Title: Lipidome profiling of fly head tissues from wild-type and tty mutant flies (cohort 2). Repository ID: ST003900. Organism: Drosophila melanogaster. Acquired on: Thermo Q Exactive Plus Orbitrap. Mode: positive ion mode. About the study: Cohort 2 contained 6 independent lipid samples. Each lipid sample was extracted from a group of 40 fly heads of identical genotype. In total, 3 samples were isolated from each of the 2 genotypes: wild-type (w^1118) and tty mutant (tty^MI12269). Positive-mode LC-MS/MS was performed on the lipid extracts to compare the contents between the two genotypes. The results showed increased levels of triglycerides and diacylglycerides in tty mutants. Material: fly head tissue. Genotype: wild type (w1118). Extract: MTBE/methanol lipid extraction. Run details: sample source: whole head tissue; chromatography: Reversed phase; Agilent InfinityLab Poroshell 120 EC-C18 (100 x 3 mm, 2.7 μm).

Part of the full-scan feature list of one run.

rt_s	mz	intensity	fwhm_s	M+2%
692	483.365	1.4e5	12	-
692	478.410	1.3e5	11	-
692	377.320	4.5e5	12	-
692	438.290	2.9e5	14	-
692	334.270	2.0e5	11	-
693	451.318	9.8e5	14	-
693	817.570	1.4e5	12	-
694	318.938	2.3e5	31	-
694	877.483	1.2e5	11	-
694	343.201	8.2e5	10	7
694	403.213	8.0e5	11	-
694	395.330	6.3e5	15	5
694	381.231	5.8e5	12	-
694	447.293	4.0e5	11	-
694	713.467	2.2e5	10	-
694	872.528	2.1e5	13	-
694	321.240	1.9e5	20	-
694	485.216	1.6e5	16	-
694	469.238	1.5e5	14	-
694	321.210	1.3e5	11	-
695	305.244	2.9e5	11	-
695	816.567	2.7e5	13	-
695	425.311	1.9e5	10	-
695	381.267	1.5e5	10	-
696	425.204	1.5e5	12	-
696	631.464	9.3e5	10	8
697	351.286	5.1e5	11	-
697	491.233	3.9e5	13	-
697	311.294	2.0e5	12	-
697	382.234	1.4e5	11	-
697	421.185	1.4e5	11	-
697	371.234	1.2e5	11	-
697	714.471	1.2e5	11	-
697	419.185	1.9e5	11	-
698	338.107	1.4e5	31	-
698	356.279	8.2e5	10	-
698	794.554	2.4e5	13	-
698	603.466	1.4e5	8	-
698	430.888	1.3e5	33	-
699	329.233	3.0e5	11	-
699	337.329	2.8e5	10	-
699	439.339	2.1e5	9	-
699	625.447	1.8e5	11	-
699	441.354	1.7e5	11	-
699	783.489	1.4e5	15	-
699	434.383	1.4e5	11	-
699	510.451	1.2e5	14	-
700	545.398	2.3e5	9	-
700	772.541	2.2e5	15	-
700	331.203	2.0e5	10	-
700	452.870	1.8e5	69	-
700	336.326	1.1e6	11	-
700	540.339	6.4e5	13	-
700	537.405	1.8e5	10	-
700	354.336	1.3e5	9	-
701	567.380	4.6e5	11	-
701	359.311	3.2e5	11	-
701	542.360	2.0e5	9	-
701	848.527	1.3e5	13	-
702	812.294	1.7e5	15	-
702	454.867	1.4e5	46	-
702	824.444	6.2e5	16	-
702	494.347	2.8e5	10	-
703	750.528	1.6e5	15	-
703	495.269	1.2e5	9	-
703	418.352	1.6e5	13	-
703	429.240	1.6e5	13	-
703	790.312	1.4e5	14	-
703	381.383	1.2e5	11	-
704	561.535	1.7e5	19	-
704	846.426	1.8e5	17	-
705	751.030	1.5e5	13	-
705	414.269	8.2e5	11	-
705	499.302	6.9e5	11	-
705	559.519	6.2e5	15	8
705	436.342	5.4e5	10	-
705	423.308	5.1e5	13	-
705	453.333	2.3e5	18	-
705	395.313	1.7e5	13	-
705	380.313	1.7e5	12	-
705	383.315	1.6e5	13	-
706	492.404	1.1e6	13	-
706	464.373	2.6e5	9	-
707	433.307	2.0e5	17	-
707	756.480	3.5e5	16	-
707	417.376	2.0e5	12	-
708	493.408	3.7e5	12	-
708	728.515	1.4e5	11	-
708	475.300	1.2e5	11	-
709	409.271	2.4e5	14	-
709	525.318	4.9e5	12	7
709	520.363	3.0e5	12	-
710	416.373	7.1e5	13	-
710	851.465	1.4e5	11	-
710	312.326	5.7e5	22	-
710	824.528	5.1e5	12	12
710	444.404	3.0e5	12	-
710	320.292	2.6e5	10	-
710	807.502	2.3e5	13	-
710	778.462	1.3e5	15	-
711	459.423	1.1e6	12	-
711	547.519	7.4e5	12	8
711	857.517	4.0e5	12	-
711	829.483	3.7e5	14	-
711	395.304	1.4e5	11	-
711	876.550	2.1e5	12	-
711	365.302	1.5e5	15	-
712	901.481	3.2e5	11	-
712	858.520	1.9e5	12	-
713	879.499	9.5e5	13	13
713	597.487	4.6e5	14	13
714	547.472	3.8e5	18	-
716	919.137	1.2e5	13	-
717	548.475	1.4e5	17	-
718	736.512	3.2e5	12	-
718	732.480	1.9e5	17	-
718	741.467	1.9e5	15	-
718	896.622	1.8e5	10	-
718	874.609	2.0e5	10	-
719	650.475	2.4e5	13	-
719	383.292	5.2e5	9	8
719	826.961	2.5e5	12	-
719	837.451	1.3e5	12	-
719	560.422	1.3e5	10	-
719	786.527	1.2e5	13	-
720	848.442	4.3e5	15	-
720	552.196	2.5e5	13	-
720	875.111	1.8e5	12	-
720	390.394	1.2e5	8	-
721	827.463	8.1e5	15	-
721	806.483	6.7e5	15	-
721	785.505	3.5e5	15	-
721	605.465	2.5e5	15	-
721	402.227	1.5e5	23	-
721	430.258	4.1e5	29	-
721	405.299	1.5e5	20	-
722	451.339	2.3e5	11	-
723	334.308	2.8e5	9	-
724	851.546	4.6e5	16	-
724	852.596	2.1e5	13	-
724	431.262	1.3e5	26	-
726	608.428	2.1e5	12	-
726	850.543	1.0e6	14	-
726	573.487	8.3e5	11	11
726	855.498	7.5e5	14	-
726	762.527	7.1e5	13	-
726	704.652	5.6e5	6	8
726	833.517	4.2e5	13	13
726	767.482	3.7e5	13	-
726	442.367	3.5e5	12	-
726	877.480	2.8e5	11	-
726	573.535	2.8e5	11	-
726	830.582	2.5e5	12	-
726	494.565	2.4e5	11	-
726	664.517	2.0e5	12	-
726	647.491	1.4e5	12	-
726	789.464	1.3e5	15	-
727	313.292	8.6e5	10	-
727	371.351	3.8e5	12	-
727	344.984	1.4e5	26	-
727	333.219	3.9e5	9	-
727	439.461	1.9e5	10	-
728	708.414	7.7e5	7	-
728	722.430	4.9e5	8	-
728	411.430	3.5e5	9	-
728	397.415	2.3e5	12	-
728	809.071	1.8e5	10	-
728	864.977	1.3e5	3	-
729	369.383	7.5e5	12	-
729	810.277	1.2e5	44	-
730	388.378	5.2e5	11	-
730	677.682	3.5e5	8	-
730	763.530	2.8e5	13	-
730	644.295	1.9e5	11	-
730	879.567	1.7e5	11	-
730	746.532	1.5e5	19	-
730	865.479	1.4e5	8	-
730	788.296	1.4e5	34	-
730	385.331	1.2e5	17	-
731	808.569	2.7e5	12	-
731	826.543	1.0e6	12	-
731	600.506	8.1e5	14	-
731	903.496	7.8e5	12	-
731	699.664	5.5e5	10	-
731	643.291	4.2e5	12	-
731	638.336	3.5e5	12	-
731	853.480	2.7e5	11	-
731	396.394	2.4e5	12	-
731	397.389	2.3e5	11	-
731	370.386	2.0e5	8	-
731	451.318	1.6e5	9	-
731	635.495	1.4e5	9	-
731	666.367	1.4e5	10	-
732	585.239	9.0e5	10	-
732	831.498	8.8e5	10	-
732	676.490	8.5e5	15	-
732	590.195	7.6e5	11	-
732	822.501	6.7e5	11	-
732	321.315	6.0e5	11	-
732	621.310	4.2e5	11	-
